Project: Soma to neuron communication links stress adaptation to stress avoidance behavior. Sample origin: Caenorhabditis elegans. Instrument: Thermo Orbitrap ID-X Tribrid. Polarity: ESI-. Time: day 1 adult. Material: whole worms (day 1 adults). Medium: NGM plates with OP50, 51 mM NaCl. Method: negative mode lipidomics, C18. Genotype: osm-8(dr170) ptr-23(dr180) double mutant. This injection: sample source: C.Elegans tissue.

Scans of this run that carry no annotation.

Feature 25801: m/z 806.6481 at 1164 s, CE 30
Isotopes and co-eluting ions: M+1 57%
       MZ        RA
-------------------
  112.986       999
  154.906       127
  198.821       139
  329.337       138

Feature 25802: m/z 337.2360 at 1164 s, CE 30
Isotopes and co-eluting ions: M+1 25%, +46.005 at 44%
       MZ        RA
-------------------
   59.014       302
  163.163       147
  255.201       234
  255.232       999
  264.114       166
  283.807       140
  294.330       138

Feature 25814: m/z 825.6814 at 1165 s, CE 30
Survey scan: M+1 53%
       MZ        RA
-------------------
   95.370       864
  121.877       967
  209.335       999
  399.459       901
  741.207       975

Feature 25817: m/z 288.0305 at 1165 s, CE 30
       MZ        RA
-------------------
   59.014       999
  203.973       151
  227.973       160
  228.980        39

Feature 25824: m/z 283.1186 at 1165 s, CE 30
       MZ        RA
-------------------
  282.253        15
  283.156         5
  283.264       999
  283.347         8

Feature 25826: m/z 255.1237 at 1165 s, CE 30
       MZ        RA
-------------------
  173.046       999
  255.125       641

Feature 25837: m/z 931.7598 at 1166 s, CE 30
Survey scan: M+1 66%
       MZ        RA
-------------------
  100.271       757
  264.392       999

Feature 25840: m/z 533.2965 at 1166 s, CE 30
       MZ        RA
-------------------
   97.066       865
   99.045       999
  215.789       637
  249.960       634

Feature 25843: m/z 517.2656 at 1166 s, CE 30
       MZ        RA
-------------------
   59.014       999
   75.943       619
   97.066       608
  113.061       701
  257.970       759

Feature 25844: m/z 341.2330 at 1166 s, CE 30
       MZ        RA
-------------------
   59.014       443
   87.959       303
  112.986       999
  113.007       289
  183.895       344
  204.985       310
  341.233       428

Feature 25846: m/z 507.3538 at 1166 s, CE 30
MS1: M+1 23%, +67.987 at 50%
       MZ        RA
-------------------
   59.014       999
   79.946       349
  197.772       344

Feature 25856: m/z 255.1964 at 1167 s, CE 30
       MZ        RA
-------------------
  173.045       122
  255.199       999

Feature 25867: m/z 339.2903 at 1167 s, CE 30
       MZ        RA
-------------------
   59.014       129
  339.289       999

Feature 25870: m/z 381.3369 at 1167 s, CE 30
       MZ        RA
-------------------
   62.075       232
  101.053       236
  217.004       493
  338.292       243
  344.319       256
  381.333       999

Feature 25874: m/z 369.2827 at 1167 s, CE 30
       MZ        RA
-------------------
   59.014       174
   99.009       105
  302.109       105
  369.285       999

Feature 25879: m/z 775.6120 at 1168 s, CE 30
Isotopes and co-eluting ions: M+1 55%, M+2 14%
       MZ        RA
-------------------
  146.818       129
  160.124       151
  242.977       144
  303.236       169
  376.161       169
  558.747       144
  715.592       999
  716.599       230

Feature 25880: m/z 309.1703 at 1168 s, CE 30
       MZ        RA
-------------------
  170.988       759
  225.005       863
  241.017       767
  309.173       999

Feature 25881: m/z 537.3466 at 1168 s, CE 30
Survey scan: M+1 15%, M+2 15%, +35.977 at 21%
       MZ        RA
-------------------
   59.014       999
   67.046       306
  252.185       274
  477.319       676

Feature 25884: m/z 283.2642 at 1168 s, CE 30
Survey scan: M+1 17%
       MZ        RA
-------------------
  283.197        11
  283.264       999
  283.347         7

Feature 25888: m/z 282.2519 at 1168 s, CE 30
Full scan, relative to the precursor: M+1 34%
       MZ        RA
-------------------
  103.020        60
  176.937        76
  215.808        67
  282.252       999

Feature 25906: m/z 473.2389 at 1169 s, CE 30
       MZ        RA
-------------------
   59.014       999
  105.080       325
  110.047       312
  180.019       298
  197.822       344
  307.066       286
  409.953       267

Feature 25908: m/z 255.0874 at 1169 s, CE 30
       MZ        RA
-------------------
  255.162        10
  255.199        63
  255.233       999
  255.259        20

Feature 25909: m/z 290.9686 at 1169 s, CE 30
       MZ        RA
-------------------
   59.014       254
   61.988       999
   86.950        95
  127.003        82
  141.016        91
  225.277        81
  230.114        90
  257.034        83

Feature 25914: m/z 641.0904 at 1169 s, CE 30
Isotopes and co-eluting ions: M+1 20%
       MZ        RA
-------------------
  152.398       902
  172.295       942
  212.255       999
  361.557       931
  579.724       942

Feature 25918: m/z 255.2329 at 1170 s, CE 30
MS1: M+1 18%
       MZ        RA
-------------------
  173.045         6
  255.233       999

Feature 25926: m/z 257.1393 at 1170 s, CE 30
       MZ        RA
-------------------
   57.035       688
   58.934       351
   87.009       427
   97.067       393
  257.141       999

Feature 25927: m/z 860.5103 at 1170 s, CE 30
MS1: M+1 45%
       MZ        RA
-------------------
  110.853       685
  174.894       999
  269.047       860

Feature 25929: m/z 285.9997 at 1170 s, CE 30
       MZ        RA
-------------------
   59.014       999
  103.033       208

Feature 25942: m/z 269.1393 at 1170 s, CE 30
       MZ        RA
-------------------
  232.794       999

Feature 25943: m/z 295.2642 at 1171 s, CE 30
       MZ        RA
-------------------
  113.015       200
  148.942       201
  295.267       999

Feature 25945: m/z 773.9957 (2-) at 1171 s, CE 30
       MZ        RA
-------------------
  152.996       144
  169.399        77
  291.026        87
  303.233       777
  304.239       164
  305.248       999
  306.254       199
  378.856        88
  440.520        87
 1541.816       115

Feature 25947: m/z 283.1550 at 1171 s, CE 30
       MZ        RA
-------------------
  201.024       999

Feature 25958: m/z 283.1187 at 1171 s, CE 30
       MZ        RA
-------------------
  282.253        15
  283.198         8
  283.264       999

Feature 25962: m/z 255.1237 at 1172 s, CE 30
       MZ        RA
-------------------
  173.046       999

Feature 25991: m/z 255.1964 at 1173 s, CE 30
       MZ        RA
-------------------
  255.163         9
  255.199        54
  255.233       999

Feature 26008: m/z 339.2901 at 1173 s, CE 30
       MZ        RA
-------------------
  151.970       102
  339.290       999

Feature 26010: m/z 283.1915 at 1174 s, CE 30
       MZ        RA
-------------------
  283.199         9
  283.264       999

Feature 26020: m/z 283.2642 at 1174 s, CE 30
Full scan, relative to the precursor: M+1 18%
       MZ        RA
-------------------
  201.025         7
  283.264       999

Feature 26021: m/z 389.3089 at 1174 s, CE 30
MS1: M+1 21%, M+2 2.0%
       MZ        RA
-------------------
   59.014       999

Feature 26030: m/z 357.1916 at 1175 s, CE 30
       MZ        RA
-------------------
   59.014       999
   87.009       839
  204.205       436
  332.141       518
  357.189       634
